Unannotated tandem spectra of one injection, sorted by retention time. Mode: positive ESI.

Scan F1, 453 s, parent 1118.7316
weak, up to 10%	137.0890; 288.0598; 292.1950; 309.2239; 662.6204; 678.6283; 695.7281; 699.6404; 780.5565; 858.6846
strong, over 10%	184.0728; 282.2834; 300.2910; 694.6667; 695.6707; 696.6493; 697.6473; 714.6827

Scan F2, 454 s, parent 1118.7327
weak, up to 10%	223.8858; 226.9452; 264.2736; 283.0120; 340.2770; 432.1085; 439.4117; 458.9845; 614.6174; 698.6536; 780.5766; 983.0360
strong, over 10%	282.2736; 678.6552; 694.6735; 695.6755; 696.6485; 697.6492

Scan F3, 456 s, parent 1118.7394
weak, up to 10%	225.0257; 282.2820; 300.2875; 328.3444; 397.2581; 438.3961; 456.4114; 551.2206; 645.0099; 665.0871; 772.1427; 998.7053
strong, over 10%	678.6399; 694.6654; 695.6676; 696.6481; 697.6504; 698.6556

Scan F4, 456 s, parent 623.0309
weak, up to 10%	289.9422; 291.9384; 351.9593; 353.9556; 395.9639; 457.9811; 478.9824
strong, over 10%	331.9516; 393.9705; 413.9740; 415.9708; 455.9872; 475.9894; 477.9884; 540.0036; 541.0046; 558.0156; 623.0294

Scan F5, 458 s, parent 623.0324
weak, up to 10%	287.9449; 289.9427; 333.9497; 395.9660; 457.9806; 478.9873
strong, over 10%	331.9546; 351.9612; 393.9718; 413.9749; 415.9709; 455.9877; 475.9926; 477.9889; 540.0057; 541.0071; 558.0155; 623.0310

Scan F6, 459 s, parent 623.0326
weak, up to 10%	287.9468; 289.9447; 291.9384; 351.9612; 373.9654; 457.9838; 478.9878
strong, over 10%	331.9546; 393.9713; 413.9752; 415.9747; 455.9875; 475.9951; 477.9906; 540.0067; 541.0089; 558.0168; 623.0330

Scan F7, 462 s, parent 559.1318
weak, up to 10%	223.0620; 224.0685; 225.0575; 226.0447; 227.0391; 269.0107; 286.0167; 287.0099; 299.0595; 300.0636; 301.0580; 302.0658; 305.0157; 355.0712; 356.0714; 357.0734; 358.0692
strong, over 10%	559.1304

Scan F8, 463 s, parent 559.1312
weak, up to 10%	223.0693; 224.0660; 225.0443; 226.0470; 227.0429; 228.0403; 285.0116; 286.0128; 287.0098; 299.0623; 300.0593; 301.0591; 302.0564; 305.0169; 355.0643; 357.0697; 358.0687
strong, over 10%	559.1309

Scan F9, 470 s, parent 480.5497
weak, up to 10%	140.0495; 140.0737; 229.1129; 246.2304; 256.2980; 271.0432; 273.1461; 283.2610; 285.3482; 341.3129; 478.5349
strong, over 10%	480.5478

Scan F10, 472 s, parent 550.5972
weak, up to 10%	111.1264; 127.0335; 160.9652; 163.1085; 216.1285; 267.2626; 268.2662; 285.3297; 295.2822; 296.3394; 340.3941; 381.2933; 533.6004; 548.0552; 548.5818
strong, over 10%	284.3331; 534.5941; 550.5891

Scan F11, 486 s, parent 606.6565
weak, up to 10%	190.1127; 245.1212; 251.1676; 267.2697; 268.2810; 354.3837; 357.3942; 550.5822; 559.5064; 590.6344; 590.6730; 591.6495; 604.5736; 604.6083
strong, over 10%	323.3332; 606.6534

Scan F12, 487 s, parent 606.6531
weak, up to 10%	120.0776; 137.1337; 138.0829; 140.1446; 209.0982; 267.0649; 268.2790; 284.3305; 324.3429; 355.0780; 560.4542; 590.6592; 604.3927; 604.6575
strong, over 10%	296.3364; 323.3200; 606.6555

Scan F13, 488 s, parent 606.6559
weak, up to 10%	113.1339; 204.1898; 219.1073; 256.2712; 282.2861; 284.3278; 296.3234; 298.3147; 300.3170; 323.3260; 324.3300; 349.0907; 352.3950; 356.3756; 560.4966; 590.6476; 604.6279
strong, over 10%	606.6511

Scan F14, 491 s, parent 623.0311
weak, up to 10%	289.9413; 329.9589; 351.9596; 353.9541; 395.9684; 457.9832; 478.9857
strong, over 10%	331.9536; 393.9709; 413.9752; 415.9718; 455.9870; 475.9939; 477.9890; 540.0055; 541.0097; 558.0162; 623.0318

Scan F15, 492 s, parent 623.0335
weak, up to 10%	287.9487; 289.9443; 333.9508; 353.9579; 373.9608; 457.9852
strong, over 10%	331.9536; 351.9622; 393.9702; 413.9770; 415.9716; 455.9874; 475.9909; 477.9895; 540.0041; 541.0060; 558.0162; 623.0302

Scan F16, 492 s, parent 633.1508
weak, up to 10%	167.0557; 223.0645; 224.0603; 225.0561; 227.0418; 285.0112; 286.0110; 287.0075; 299.0611; 300.0597; 301.0606; 355.0707; 356.0699; 357.0677; 358.0670; 361.0236; 373.0981
strong, over 10%	633.1492

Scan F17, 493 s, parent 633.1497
weak, up to 10%	223.0630; 224.0642; 225.0446; 226.0452; 227.0416; 285.0089; 287.0072; 299.0607; 300.0638; 301.0613; 305.0181; 355.0727; 356.0696; 358.0674; 360.0298; 361.0301
strong, over 10%	357.0692; 633.1497

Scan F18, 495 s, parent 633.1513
weak, up to 10%	145.0754; 175.1501; 325.2117; 347.3101; 356.0719; 357.0710; 358.0713; 359.0298; 359.0742; 361.0295; 432.2473; 598.4559
strong, over 10%	223.0639; 225.0393; 299.0547; 326.3703; 362.0175; 633.1534

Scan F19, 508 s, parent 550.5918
weak, up to 10%	142.1278; 182.1846; 237.2075; 268.2691; 270.3131; 282.3165; 284.3257; 285.3403; 298.3566; 314.3126; 340.3011; 356.3860; 534.5999; 548.5770; 548.6094
strong, over 10%	267.2672; 296.3298; 550.5897

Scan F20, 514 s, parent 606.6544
weak, up to 10%	109.1022; 137.0588; 137.1371; 166.0859; 184.8871; 185.1324; 267.2745; 282.2868; 296.3339; 323.3354; 342.3959; 352.3876; 354.3733; 392.1742; 590.6254; 604.6381; 604.6846
strong, over 10%	606.6560

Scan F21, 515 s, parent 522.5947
weak, up to 10%	147.1038; 208.1933; 226.0459; 267.2818; 268.2620; 268.2953; 270.3147; 271.3236; 282.3143; 296.3326; 299.3614; 315.1468; 351.3512; 477.2087; 481.2805; 520.4601
strong, over 10%	520.5795; 522.5934

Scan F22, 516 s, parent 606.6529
weak, up to 10%	120.9885; 177.1550; 233.1082; 267.2661; 270.3145; 282.3007; 284.3286; 296.3283; 298.3503; 312.3642; 323.3395; 340.3931; 352.3902; 354.3824; 562.5110; 590.6602; 604.6589
strong, over 10%	606.6520

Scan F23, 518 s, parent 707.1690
weak, up to 10%	223.0637; 224.0648; 225.0519; 285.0102; 287.0071; 299.0617; 300.0625; 301.0591; 355.0691; 356.0685; 357.0675; 358.0688; 359.0296; 360.0289; 361.0262; 373.1000; 431.0878
strong, over 10%	707.1689

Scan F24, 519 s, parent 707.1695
weak, up to 10%	167.0569; 225.0566; 285.0080; 286.0036; 287.0043; 299.0621; 300.0612; 301.0593; 302.0612; 355.0695; 356.0720; 358.0724; 359.0294; 360.0331; 361.0264
strong, over 10%	223.0652; 357.0661; 707.1693

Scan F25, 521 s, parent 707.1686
weak, up to 10%	285.9953; 303.0185; 356.0725; 357.0668; 358.0772; 360.0220; 361.0240; 371.1052; 373.0931; 430.0826; 495.2643; 496.2758; 552.3396
strong, over 10%	223.0658; 224.0638; 301.0605; 355.0663; 707.1714

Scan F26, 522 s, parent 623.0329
weak, up to 10%	289.9439; 333.9497; 353.9548; 373.9677; 457.9804
strong, over 10%	331.9545; 351.9593; 393.9709; 413.9760; 415.9729; 455.9857; 475.9944; 477.9880; 540.0052; 541.0079; 558.0174; 620.7039; 623.0320

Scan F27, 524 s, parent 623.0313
weak, up to 10%	289.9438; 290.9286; 333.9509; 351.9596; 395.9622; 457.9849; 620.7101
strong, over 10%	331.9531; 393.9712; 413.9778; 415.9719; 455.9865; 475.9939; 477.9896; 540.0065; 541.0092; 558.0164; 623.0330

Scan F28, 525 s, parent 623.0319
weak, up to 10%	274.9334; 289.9441; 351.9608; 353.9562; 395.9665; 457.9820; 541.0079; 620.7079
strong, over 10%	331.9541; 393.9721; 413.9770; 415.9720; 455.9866; 475.9940; 477.9895; 540.0067; 558.0175; 623.0310

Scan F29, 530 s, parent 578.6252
weak, up to 10%	105.0431; 165.0850; 210.1073; 245.2237; 284.3331; 296.3027
strong, over 10%	109.1044; 190.8997; 239.0908; 267.2708; 270.2781; 295.3001; 300.3252; 301.3322; 575.4913; 576.5477; 576.6431; 578.6319

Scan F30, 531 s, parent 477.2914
weak, up to 10%	161.1341; 254.0467; 256.3050; 271.0558; 310.1104; 327.1148; 366.1718; 383.1822
strong, over 10%	147.1179; 253.0412; 309.1062; 365.1674

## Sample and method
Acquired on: maXis
Method: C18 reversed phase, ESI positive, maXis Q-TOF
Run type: blank
Title: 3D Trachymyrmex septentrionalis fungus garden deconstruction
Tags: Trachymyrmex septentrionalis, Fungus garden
